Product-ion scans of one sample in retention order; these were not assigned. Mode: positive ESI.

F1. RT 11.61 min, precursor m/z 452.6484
{"peak_list": [[226.2497, 1000], [230.2485, 347], [242.2819, 339], [253.0685, 380], [258.2772, 314], [262.1375, 380], [282.3368, 289], [287.0704, 331], [314.9658, 297], [316.1003, 306], [320.8636, 331], [349.1778, 347], [365.1328, 248], [382.1719, 322], [383.2813, 331], [386.2279, 421], [390.2462, 339], [393.2121, 306], [430.5164, 289], [436.4993, 529], [437.3676, 363], [437.4799, 372], [450.2817, 306], [450.3590, 322], [450.5051, 248]]}

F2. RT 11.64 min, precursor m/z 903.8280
{"peak_list": [[158.0560, 62], [158.9597, 57], [222.0883, 77], [226.9508, 1000], [283.2494, 62], [294.9410, 65], [307.1676, 60], [326.9879, 57], [362.9274, 341], [363.9297, 59], [388.8549, 59], [402.9121, 70], [430.1189, 73], [430.9054, 112], [430.9405, 57], [498.8993, 154], [522.5924, 97], [524.8638, 57], [537.2446, 83], [566.8876, 101], [577.4415, 60], [593.2884, 56], [634.8751, 178], [640.2217, 60], [665.4306, 65], [666.8530, 66], [677.3913, 80], [702.8585, 121], [702.9151, 57], [703.8615, 95], [738.4903, 76], [770.8505, 86], [773.4282, 77], [813.7873, 72], [834.4581, 77], [838.8271, 59]]}

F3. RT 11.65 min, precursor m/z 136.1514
{"peak_list": [[103.9396, 213], [105.9555, 176], [106.0651, 322], [107.0728, 352], [120.0799, 318], [121.0876, 1000], [121.9680, 202], [122.0932, 528], [131.9606, 281], [134.0990, 172]]}

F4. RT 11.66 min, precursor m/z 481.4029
{"peak_list": [[90.9751, 186], [126.0706, 231], [141.1304, 281], [159.9630, 211], [161.1201, 362], [175.9587, 276], [214.2684, 201], [215.0935, 221], [217.1146, 211], [226.2513, 342], [228.2658, 201], [240.2757, 241], [242.2816, 191], [243.9403, 191], [256.9539, 236], [257.2990, 241], [258.2888, 226], [271.3197, 196], [284.3238, 236], [286.3119, 186], [328.3569, 196], [357.2015, 261], [364.2985, 186], [400.1934, 181], [424.4519, 181], [427.2357, 206], [441.2955, 1000], [442.3051, 517], [455.2979, 191], [462.5085, 186], [465.5012, 186], [477.7465, 191], [477.7943, 216], [478.2206, 186], [479.2219, 256], [479.2872, 191]]}

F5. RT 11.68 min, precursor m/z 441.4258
{"peak_list": [[129.9888, 82], [157.0625, 75], [167.0664, 75], [199.0996, 92], [200.1031, 70], [226.9545, 79], [243.1272, 82], [245.0866, 70], [265.9688, 68], [270.2791, 81], [275.1103, 119], [295.1977, 70], [303.1473, 70], [327.1977, 66], [361.2561, 70], [371.1604, 119], [371.8227, 66], [375.1989, 84], [398.3421, 73], [399.2384, 170], [406.2030, 97], [423.3918, 68], [428.0431, 70], [436.3571, 77], [438.2376, 92], [438.3907, 75], [438.5018, 1000], [439.1896, 70], [439.2438, 71], [439.3214, 68], [439.4090, 81], [439.5072, 993]]}

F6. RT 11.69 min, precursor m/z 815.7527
{"peak_list": [[150.1251, 345], [151.1252, 164], [158.9628, 185], [176.9369, 159], [214.9014, 289], [226.9499, 1000], [227.9529, 168], [231.1068, 168], [242.0126, 211], [242.9297, 159], [243.9417, 172], [270.9726, 159], [290.9570, 155], [320.8691, 190], [326.0722, 220], [357.2323, 164], [362.9334, 190], [368.9547, 172], [385.2354, 155], [438.2753, 159], [439.5007, 181], [474.9682, 181], [495.8418, 198], [503.3174, 211], [547.4494, 254], [566.9017, 203], [622.2531, 211], [634.9035, 168], [642.5619, 177], [643.4348, 185], [678.9083, 164], [710.9783, 207], [715.8036, 190], [741.8867, 159], [746.4297, 203], [813.4606, 164]]}

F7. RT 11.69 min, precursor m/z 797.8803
{"peak_list": [[147.0801, 188], [158.9671, 263], [186.1204, 222], [190.9064, 162], [217.1033, 135], [226.9520, 1000], [227.9567, 214], [265.9620, 282], [294.9448, 173], [320.8596, 376], [320.9796, 173], [336.9397, 180], [362.9254, 218], [393.2038, 165], [402.9374, 139], [407.1580, 214], [430.9093, 256], [456.9457, 154], [468.2665, 180], [486.9150, 158], [498.9091, 244], [522.5900, 135], [529.0275, 165], [547.4168, 143], [552.1474, 135], [591.8664, 154], [596.8967, 154], [660.8163, 278], [663.8918, 218], [713.4048, 139], [727.4634, 297], [728.4758, 323], [729.5336, 188], [793.5577, 139], [794.7263, 143], [795.4982, 207]]}

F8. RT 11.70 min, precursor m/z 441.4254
{"peak_list": [[137.1268, 81], [186.2340, 92], [187.2237, 81], [210.9005, 94], [215.2634, 83], [243.2908, 81], [265.9651, 86], [302.2674, 83], [308.8756, 86], [315.1525, 140], [355.1513, 83], [371.1202, 149], [371.1798, 77], [373.1468, 79], [374.9516, 92], [385.3362, 86], [397.2881, 83], [438.2445, 151], [438.5037, 991], [439.1288, 79], [439.1562, 103], [439.2315, 77], [439.2723, 151], [439.3091, 61], [439.5061, 1000], [439.7335, 147]]}

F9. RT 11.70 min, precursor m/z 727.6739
{"peak_list": [[111.0390, 135], [141.1305, 245], [182.8850, 145], [226.9522, 489], [282.0723, 188], [294.9340, 216], [311.2896, 152], [312.2557, 135], [352.2027, 138], [362.9243, 195], [365.8115, 145], [392.4183, 145], [395.0200, 149], [430.9121, 174], [447.8061, 135], [456.8745, 195], [463.3316, 167], [508.3148, 160], [524.8246, 160], [526.3026, 149], [572.5425, 181], [577.2750, 174], [640.5700, 174], [657.3606, 269], [658.3929, 138], [660.5594, 163], [685.4357, 1000], [686.4414, 273], [695.0977, 199], [724.5931, 284], [724.6876, 152], [725.4008, 241], [725.4642, 145], [725.6091, 163], [725.7753, 152], [725.9039, 170]]}

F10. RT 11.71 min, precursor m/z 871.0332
{"peak_list": [[129.9901, 200], [154.9919, 106], [158.9625, 160], [217.0970, 86], [226.9502, 1000], [265.9687, 88], [294.9452, 104], [295.9668, 86], [309.1205, 100], [338.3335, 94], [354.9076, 86], [362.9217, 135], [388.8515, 88], [405.2003, 90], [430.9120, 346], [431.9122, 86], [432.9217, 88], [439.5082, 86], [441.3208, 90], [442.3003, 137], [452.5259, 151], [456.8404, 94], [498.8960, 106], [566.8903, 207], [597.4547, 112], [605.9566, 94], [609.0363, 84], [635.4739, 84], [702.9199, 98], [770.8616, 121], [803.4741, 98], [866.5927, 110], [866.6729, 94], [867.4363, 98], [867.5552, 90], [867.7938, 88]]}

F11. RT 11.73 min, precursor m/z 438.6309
{"peak_list": [[133.9904, 625], [167.1050, 656], [200.1734, 875], [214.2534, 594], [215.2544, 781], [219.7527, 750], [225.0162, 844], [226.9694, 703], [232.9737, 1000], [245.9408, 688], [274.8185, 828], [300.9721, 844], [313.0901, 547], [315.1848, 985], [353.1300, 985], [353.9680, 672], [371.1574, 547], [373.2628, 797], [386.4195, 641], [391.1626, 750], [400.0867, 562], [405.2054, 688], [406.2109, 578], [436.2259, 656], [436.5067, 781], [436.6979, 797]]}

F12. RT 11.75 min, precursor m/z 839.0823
{"peak_list": [[108.0821, 75], [129.9860, 61], [158.9644, 272], [198.0849, 63], [217.0977, 61], [226.9522, 1000], [228.9516, 82], [233.1776, 67], [265.9584, 104], [294.9426, 70], [325.0638, 75], [362.9242, 176], [379.8657, 70], [393.2911, 61], [428.3154, 61], [430.9132, 312], [455.3377, 64], [469.9206, 69], [498.9099, 133], [504.8325, 73], [530.8283, 70], [537.8975, 113], [566.8955, 224], [567.8868, 63], [568.9171, 87], [582.3458, 76], [634.8801, 99], [654.4699, 107], [680.3806, 70], [690.7372, 66], [702.8663, 218], [770.8428, 70], [771.4819, 109], [772.4899, 113], [836.7069, 97], [837.5809, 90]]}

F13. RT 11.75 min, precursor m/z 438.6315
{"peak_list": [[165.0079, 828], [214.1207, 828], [226.9613, 776], [243.1192, 620], [245.0590, 690], [304.9691, 1000], [322.8642, 552], [373.1289, 758], [379.3462, 638], [399.2043, 603], [408.8586, 845], [436.3536, 620], [436.4450, 638], [436.4949, 690]]}

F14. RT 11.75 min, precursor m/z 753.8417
{"peak_list": [[148.0782, 390], [150.1291, 450], [158.9625, 440], [203.1745, 430], [209.0415, 400], [226.9533, 680], [227.9480, 430], [268.9433, 420], [296.2657, 390], [301.0002, 400], [320.8589, 410], [329.2492, 560], [335.2587, 480], [345.0156, 380], [353.0894, 410], [362.9224, 580], [397.3024, 400], [401.9361, 380], [430.9166, 1000], [431.9153, 660], [471.2989, 440], [476.8092, 460], [477.2916, 450], [490.4476, 380], [523.6010, 430], [551.3864, 430], [583.3161, 580], [634.8622, 430], [683.4282, 460], [684.4420, 590], [686.4383, 400], [710.3837, 500], [728.8255, 430], [737.9207, 470], [750.4472, 400], [751.4941, 710]]}

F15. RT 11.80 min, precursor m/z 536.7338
{"peak_list": [[123.0969, 158], [167.1071, 158], [209.0408, 166], [226.9602, 389], [254.2831, 283], [257.3079, 211], [265.9630, 1000], [270.3166, 211], [284.2943, 351], [285.2935, 245], [318.7974, 158], [323.1104, 192], [336.9365, 208], [352.3892, 166], [354.3816, 223], [354.8174, 158], [362.9231, 192], [362.9969, 215], [398.3450, 177], [399.3777, 174], [453.7876, 166], [455.3105, 170], [469.3152, 162], [469.9287, 174], [492.5457, 162], [493.5438, 192], [494.5305, 362], [495.5287, 181], [495.9956, 158], [520.6165, 189], [533.3734, 177], [533.4148, 166], [533.5674, 241], [534.3342, 174], [534.4308, 162], [534.5788, 253]]}

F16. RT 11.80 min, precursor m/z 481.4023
{"peak_list": [[129.9877, 185], [165.0891, 153], [205.1068, 174], [206.9832, 160], [209.0356, 132], [209.1184, 160], [226.9449, 153], [243.9411, 142], [254.2880, 128], [258.2855, 139], [266.2960, 128], [275.1742, 128], [309.9779, 139], [312.9099, 153], [321.1428, 128], [331.1786, 132], [335.1699, 238], [352.3855, 128], [364.9403, 132], [414.2900, 160], [431.6804, 182], [435.9031, 146], [440.2758, 182], [441.2939, 1000], [442.2992, 317], [462.5028, 135], [463.2500, 164], [479.2485, 128]]}

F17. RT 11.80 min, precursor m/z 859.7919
{"peak_list": [[159.9629, 186], [174.9334, 169], [226.9476, 1000], [236.9838, 219], [243.9526, 177], [265.9668, 169], [284.2752, 207], [286.3118, 169], [320.8683, 194], [362.9274, 262], [418.2520, 194], [430.9088, 266], [431.8995, 190], [432.3131, 173], [439.4996, 173], [441.2939, 249], [442.2946, 198], [453.1944, 181], [483.9897, 211], [486.0317, 190], [494.5547, 207], [498.9245, 165], [532.8497, 181], [559.1388, 224], [651.8650, 173], [652.9615, 181], [660.7942, 190], [660.8556, 173], [694.8245, 186], [708.9195, 177], [723.1400, 215], [792.3959, 177], [795.5056, 198], [797.7537, 186], [857.1411, 181], [857.6797, 418]]}

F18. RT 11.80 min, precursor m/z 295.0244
{"peak_list": [[90.9831, 76], [122.0968, 74], [135.1187, 86], [143.1252, 76], [149.0262, 74], [158.9632, 334], [159.9679, 72], [160.1309, 359], [226.9511, 1000], [227.9438, 65], [228.9455, 95], [293.1255, 74], [293.1728, 79], [293.2108, 60], [293.2471, 190]]}

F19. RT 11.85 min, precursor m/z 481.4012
{"peak_list": [[94.0662, 160], [141.1593, 149], [205.2330, 131], [226.2539, 160], [226.9488, 131], [240.2673, 190], [244.1192, 138], [300.9657, 157], [317.0815, 160], [441.2981, 1000], [442.3015, 146], [444.3071, 172], [451.4992, 134], [464.4473, 131], [464.5306, 142], [465.5242, 131], [478.3049, 131], [479.2746, 149], [479.3149, 310], [479.3741, 131]]}

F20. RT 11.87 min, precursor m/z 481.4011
{"peak_list": [[93.0694, 123], [122.0931, 101], [129.9931, 106], [144.0775, 132], [149.0271, 118], [177.0488, 146], [191.1436, 154], [215.1035, 134], [226.9519, 151], [229.2421, 104], [230.1256, 134], [243.9302, 123], [254.2826, 137], [267.1620, 151], [283.1643, 115], [320.9772, 126], [328.9143, 120], [344.2371, 101], [362.9499, 148], [371.1722, 98], [377.1028, 165], [381.1939, 115], [393.2131, 126], [411.2205, 120], [438.9770, 120], [441.2956, 1000], [441.3522, 120], [442.3103, 260], [464.5082, 118], [465.5254, 109], [471.5591, 101], [477.7884, 146], [478.5410, 120], [478.7457, 106], [479.1288, 115], [479.5470, 98]]}

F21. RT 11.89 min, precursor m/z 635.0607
{"peak_list": [[108.0305, 98], [133.0849, 112], [137.1181, 96], [140.1495, 103], [158.9646, 806], [170.0867, 96], [226.9502, 979], [228.9527, 112], [283.2577, 126], [294.9408, 167], [309.3177, 107], [322.2471, 116], [333.9553, 100], [335.2553, 103], [361.2325, 103], [362.9258, 1000], [407.1790, 105], [430.9102, 370], [431.9205, 119], [432.9407, 105], [498.9010, 256], [534.2772, 105], [566.8949, 128], [569.3087, 406], [570.3088, 146], [592.8218, 110], [595.5524, 100], [597.5059, 100], [606.7971, 112], [631.1379, 110], [632.1094, 231], [632.4933, 192], [632.6152, 98], [633.1119, 132], [633.4246, 148], [633.5204, 139]]}

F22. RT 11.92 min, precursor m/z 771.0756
{"peak_list": [[158.9622, 354], [189.0899, 118], [192.0989, 83], [198.9567, 120], [200.9487, 79], [226.9513, 1000], [227.9540, 88], [228.9615, 86], [233.1533, 81], [245.0870, 79], [265.9593, 173], [282.2370, 81], [294.9440, 84], [297.0058, 90], [304.9726, 94], [351.1517, 98], [362.9247, 310], [363.9618, 83], [381.2901, 84], [424.3099, 79], [430.9152, 574], [431.0002, 110], [489.4566, 90], [498.9028, 269], [499.9224, 102], [566.8866, 356], [567.8946, 155], [605.8851, 84], [634.7841, 81], [634.8853, 175], [635.8798, 81], [682.1202, 84], [701.6356, 84], [702.8619, 191], [704.6006, 100], [768.5219, 83]]}

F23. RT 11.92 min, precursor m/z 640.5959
{"peak_list": [[105.9456, 500], [122.0950, 400], [136.1136, 560], [150.1267, 460], [164.9185, 410], [170.0891, 570], [226.9498, 420], [228.9585, 430], [243.9420, 440], [265.9581, 400], [283.2574, 440], [284.2644, 490], [294.2758, 480], [296.2930, 470], [363.2068, 520], [369.0813, 400], [397.2587, 440], [401.9360, 400], [430.9052, 450], [431.9218, 490], [436.9647, 420], [439.1760, 470], [449.2065, 440], [569.3083, 850], [571.2675, 430], [574.3978, 420], [578.8938, 500], [583.9601, 460], [597.5150, 420], [605.3367, 520], [624.9718, 440], [637.3904, 480], [638.3281, 500], [638.5205, 1000], [638.6048, 510], [638.6812, 760]]}

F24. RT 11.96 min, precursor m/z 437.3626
{"peak_list": [[126.9393, 647], [149.0243, 603], [184.8867, 500], [214.2548, 809], [239.0813, 544], [242.2792, 559], [243.9482, 603], [252.8790, 647], [255.8747, 544], [294.6889, 515], [320.8730, 515], [345.7255, 750], [348.9293, 529], [357.1462, 515], [371.1668, 456], [372.1801, 618], [388.8724, 529], [406.2356, 574], [434.2530, 632], [434.2892, 1000], [434.4067, 588], [434.4396, 529], [435.2113, 676]]}

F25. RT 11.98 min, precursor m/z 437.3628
{"peak_list": [[52.9898, 432], [125.0721, 331], [128.9626, 407], [132.9814, 305], [162.9952, 297], [173.0784, 314], [214.2545, 466], [214.9686, 390], [242.2852, 314], [320.8551, 314], [321.8609, 297], [364.2159, 339], [367.1609, 432], [371.1535, 356], [372.1607, 424], [376.2444, 322], [396.4080, 339], [397.2625, 305], [412.1195, 365], [421.2210, 432], [434.2876, 509], [435.2069, 1000], [435.2379, 373]]}

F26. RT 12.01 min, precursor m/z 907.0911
{"peak_list": [[129.9861, 71], [158.9617, 231], [226.9510, 1000], [265.9576, 132], [294.8620, 68], [294.9417, 73], [349.2754, 81], [362.9272, 304], [381.1001, 74], [430.0923, 74], [430.9145, 312], [447.9048, 73], [494.5668, 152], [498.9055, 138], [499.9097, 78], [566.8839, 107], [604.9799, 81], [605.8954, 84], [626.3111, 74], [634.8759, 237], [636.8688, 112], [646.0532, 85], [667.0674, 68], [702.8666, 321], [703.8575, 98], [714.9059, 90], [741.8789, 113], [770.8528, 254], [771.8447, 118], [772.8438, 88], [780.6149, 70], [834.0374, 76], [838.8577, 112], [902.7054, 102], [903.5559, 110], [904.5589, 160]]}

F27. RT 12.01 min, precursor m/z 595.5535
{"peak_list": [[158.9665, 295], [184.8980, 369], [185.8847, 302], [189.0858, 275], [216.9220, 289], [226.9530, 1000], [253.0628, 289], [254.2818, 275], [272.1704, 282], [282.3108, 356], [294.9352, 309], [327.0509, 409], [340.3588, 262], [362.9319, 523], [393.2047, 262], [412.4716, 268], [415.2381, 423], [423.1512, 289], [430.9116, 503], [453.8025, 282], [455.3466, 356], [482.3782, 302], [492.5742, 335], [493.5948, 268], [521.3093, 315], [525.2834, 510], [526.2883, 604], [529.3217, 443], [535.6208, 335], [548.2796, 289], [550.5886, 436], [553.4416, 765], [593.3286, 289], [593.5101, 362], [593.5916, 409], [593.8346, 315]]}

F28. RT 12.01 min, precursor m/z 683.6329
{"peak_list": [[90.9774, 481], [111.0415, 530], [158.9622, 706], [197.9870, 431], [209.0385, 470], [226.9473, 412], [243.0853, 402], [244.1288, 431], [262.0093, 481], [265.9581, 775], [269.0671, 490], [271.0948, 392], [297.2702, 422], [303.2657, 422], [343.2516, 392], [362.9266, 412], [370.1182, 520], [376.7893, 382], [413.0011, 559], [430.9154, 775], [447.8964, 392], [495.5860, 392], [547.8883, 382], [563.6105, 481], [612.3578, 431], [613.3336, 1000], [614.3329, 412], [615.4734, 431], [618.3137, 392], [619.3098, 441], [646.3668, 392], [662.3276, 412], [676.9239, 382], [680.4623, 862], [681.3416, 402], [681.5701, 657]]}

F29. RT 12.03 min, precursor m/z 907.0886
{"peak_list": [[91.0876, 68], [158.9625, 162], [189.0887, 78], [226.9513, 1000], [226.9911, 78], [233.1142, 75], [242.9211, 77], [259.0197, 80], [283.2613, 82], [294.9468, 91], [320.8665, 86], [362.9269, 440], [364.8930, 70], [430.9120, 348], [434.3036, 71], [452.5237, 78], [494.5604, 232], [498.9023, 132], [564.2772, 82], [566.8859, 137], [566.9413, 82], [567.9069, 84], [579.3545, 70], [605.8929, 78], [608.9117, 75], [634.8773, 200], [696.4026, 100], [702.8665, 341], [770.8505, 200], [771.4313, 71], [774.8904, 80], [825.0525, 94], [838.8448, 130], [845.7087, 70], [903.5632, 273], [904.5679, 132]]}

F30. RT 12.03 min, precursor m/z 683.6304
{"peak_list": [[59.9127, 373], [142.9357, 347], [148.9348, 466], [163.1503, 415], [175.9543, 424], [226.9489, 1000], [227.9574, 347], [237.1016, 364], [239.1064, 356], [244.1196, 415], [254.1435, 398], [275.1989, 347], [287.1388, 364], [297.2807, 390], [320.1399, 373], [332.7175, 407], [340.9629, 356], [379.9438, 407], [398.3547, 398], [430.9112, 610], [441.3811, 364], [502.8727, 415], [520.6149, 398], [559.4619, 373], [579.7664, 364], [583.9083, 458], [589.4842, 339], [597.9100, 347], [613.3403, 780], [663.3885, 373], [680.5063, 373], [680.5685, 526], [681.3112, 356], [681.4607, 559], [681.5261, 474], [683.6349, 339]]}

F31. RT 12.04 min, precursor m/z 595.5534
{"peak_list": [[112.0461, 318], [119.0866, 299], [136.0741, 338], [158.9596, 1000], [178.1148, 273], [184.8933, 253], [197.0784, 253], [226.9491, 708], [227.9514, 286], [230.1043, 299], [238.2426, 292], [268.3013, 338], [287.1523, 260], [291.8852, 266], [313.8415, 266], [317.2079, 273], [325.1397, 260], [338.3410, 266], [362.9276, 260], [392.8934, 364], [401.9328, 253], [430.9225, 273], [443.2223, 286], [492.5392, 279], [525.2851, 591], [526.2867, 260], [529.4255, 292], [531.0768, 312], [534.5916, 292], [538.5671, 266], [547.2769, 344], [551.5681, 260], [553.4501, 539], [556.5197, 286], [592.4008, 292], [593.8739, 273]]}

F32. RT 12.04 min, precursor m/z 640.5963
{"peak_list": [[122.0953, 541], [136.1112, 608], [158.9605, 1000], [165.0159, 770], [174.9397, 581], [193.1265, 500], [226.9520, 622], [232.9775, 784], [246.1070, 608], [256.0884, 527], [265.9632, 784], [283.2616, 527], [300.9876, 500], [309.2934, 608], [315.1541, 500], [328.1423, 770], [339.0477, 649], [368.7686, 757], [393.2010, 568], [409.2536, 500], [437.1984, 568], [502.4132, 514], [504.9334, 649], [520.5831, 568], [553.3004, 514], [565.3743, 500], [566.5813, 581], [569.3176, 568], [570.3171, 676], [573.3524, 649], [576.9528, 784], [637.3556, 608], [637.3927, 757], [637.5079, 568], [638.5054, 527], [638.6093, 527]]}

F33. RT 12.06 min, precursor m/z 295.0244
{"peak_list": [[90.9717, 75], [102.0883, 83], [149.0196, 81], [158.9648, 422], [160.1335, 215], [160.9945, 81], [161.1284, 77], [226.9523, 1000], [228.9587, 69], [229.1325, 55], [274.2258, 69], [293.1644, 79], [293.2136, 61], [293.2450, 274]]}

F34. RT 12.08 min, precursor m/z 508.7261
{"peak_list": [[167.0074, 418], [171.8529, 389], [200.0976, 359], [221.1413, 485], [226.9562, 447], [236.9785, 408], [254.2825, 437], [256.2375, 408], [256.2968, 738], [257.3059, 515], [259.0671, 359], [271.1468, 418], [284.2888, 894], [296.3134, 495], [304.9759, 718], [308.0098, 408], [347.2178, 359], [354.3877, 544], [371.1622, 641], [372.9518, 369], [388.7741, 622], [419.2306, 495], [421.2169, 515], [436.2286, 369], [438.2256, 398], [441.2922, 1000], [459.2049, 389], [463.5122, 359], [464.5071, 456], [469.3481, 379], [502.1801, 408], [505.2793, 447], [506.5310, 398], [506.5597, 767], [506.8414, 398], [507.2225, 418]]}

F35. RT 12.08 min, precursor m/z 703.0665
{"peak_list": [[97.0163, 87], [129.9862, 82], [158.9643, 276], [176.9767, 69], [207.0068, 87], [226.9499, 957], [250.1432, 76], [265.9626, 175], [292.9596, 63], [320.8658, 60], [321.2330, 70], [347.1771, 64], [362.9305, 428], [368.0306, 70], [376.2019, 67], [430.9105, 1000], [431.9095, 113], [432.9264, 70], [443.2380, 84], [498.9036, 208], [507.3163, 64], [537.9433, 69], [566.8895, 158], [569.3634, 67], [588.9419, 61], [617.2310, 66], [633.5110, 63], [634.8810, 216], [635.8881, 110], [667.4930, 70], [683.7369, 61], [691.5265, 64], [699.3998, 88], [700.3986, 66], [701.3754, 66], [701.4074, 124]]}

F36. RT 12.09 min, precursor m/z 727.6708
{"peak_list": [[91.0513, 207], [117.0649, 213], [119.0840, 1000], [119.1037, 229], [130.0562, 266], [135.0752, 393], [158.9644, 484], [226.9460, 484], [252.8852, 271], [287.1483, 282], [315.1922, 218], [331.1870, 213], [336.9181, 223], [337.1445, 255], [356.1015, 255], [362.9298, 213], [375.2416, 239], [385.0014, 223], [396.3350, 239], [413.3177, 223], [414.3562, 271], [422.0054, 261], [447.9251, 250], [547.4079, 218], [549.4767, 255], [611.9187, 218], [641.3474, 218], [658.3744, 239], [661.5433, 229], [681.4726, 686], [682.4620, 500], [685.4308, 314], [685.4926, 250], [686.4391, 553], [687.4302, 303], [723.5062, 330]]}

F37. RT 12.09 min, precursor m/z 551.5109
{"peak_list": [[122.0950, 210], [129.9859, 375], [167.1437, 290], [170.0890, 210], [176.9529, 235], [189.0800, 210], [209.0328, 215], [215.0970, 205], [242.2512, 210], [254.2785, 385], [265.9668, 245], [268.2953, 245], [270.3284, 240], [281.0081, 250], [282.3142, 535], [283.3209, 325], [283.9676, 210], [338.3768, 225], [340.3598, 225], [391.1512, 200], [424.2605, 250], [428.2286, 225], [436.7357, 200], [477.8087, 265], [481.2623, 580], [482.2502, 325], [485.2922, 270], [496.0637, 235], [503.2508, 380], [504.2313, 205], [508.5427, 1000], [509.5631, 255], [519.8286, 250], [549.4854, 910]]}

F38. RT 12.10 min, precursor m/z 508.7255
{"peak_list": [[138.1286, 453], [171.0613, 547], [230.1160, 547], [254.1367, 581], [254.2858, 442], [256.2599, 732], [256.3018, 604], [257.2714, 488], [270.3155, 488], [284.3010, 488], [286.2994, 604], [287.1484, 640], [303.1165, 477], [305.1360, 709], [310.3050, 570], [371.1675, 442], [373.0674, 570], [381.1891, 465], [392.8178, 465], [406.0512, 465], [406.3961, 453], [421.2213, 570], [424.1993, 465], [438.2369, 721], [439.2386, 488], [441.2936, 953], [450.3965, 453], [463.8515, 663], [464.5160, 500], [471.6531, 547], [472.2626, 453], [505.3199, 512], [506.3133, 709], [506.5316, 1000], [506.5610, 663]]}

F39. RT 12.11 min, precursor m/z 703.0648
{"peak_list": [[119.0879, 187], [158.9636, 475], [159.0739, 113], [200.1119, 74], [226.9496, 1000], [227.9579, 86], [243.9420, 91], [263.1601, 81], [265.9580, 149], [294.9364, 77], [301.2108, 77], [316.9221, 81], [362.9246, 466], [381.0998, 74], [395.3061, 74], [430.9137, 686], [431.9146, 105], [432.9178, 127], [442.4511, 75], [456.2850, 74], [469.9161, 96], [498.9001, 235], [503.2512, 75], [566.8826, 202], [567.9973, 77], [568.8986, 77], [569.3751, 75], [616.3124, 86], [636.2939, 81], [669.9786, 96], [700.0397, 87], [700.4897, 89], [700.6381, 87], [701.3827, 146], [701.4838, 82], [701.5026, 75]]}

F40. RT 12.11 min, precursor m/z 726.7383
{"peak_list": [[117.0671, 291], [119.0846, 715], [120.0861, 447], [120.1026, 246], [129.0537, 268], [135.0879, 330], [197.9673, 291], [226.9483, 648], [243.1751, 313], [305.1360, 262], [311.2836, 251], [320.8470, 246], [320.8698, 291], [327.1729, 235], [330.2536, 307], [332.1438, 257], [357.1576, 274], [362.9035, 235], [369.1998, 385], [388.8450, 257], [418.9417, 257], [420.9069, 268], [469.2968, 251], [471.3118, 229], [480.1953, 246], [522.8182, 235], [545.8592, 279], [547.4409, 262], [619.5024, 262], [657.3538, 235], [681.4758, 704], [682.4651, 330], [685.4323, 1000], [686.4315, 553], [723.4968, 268], [723.5734, 246]]}

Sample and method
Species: Cyanobacteria
MS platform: maXis
Preparation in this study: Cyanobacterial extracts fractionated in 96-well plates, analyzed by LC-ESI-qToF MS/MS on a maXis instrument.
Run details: method: LC-ESI-qToF MS/MS, maXis
Study: Cyanobacteria
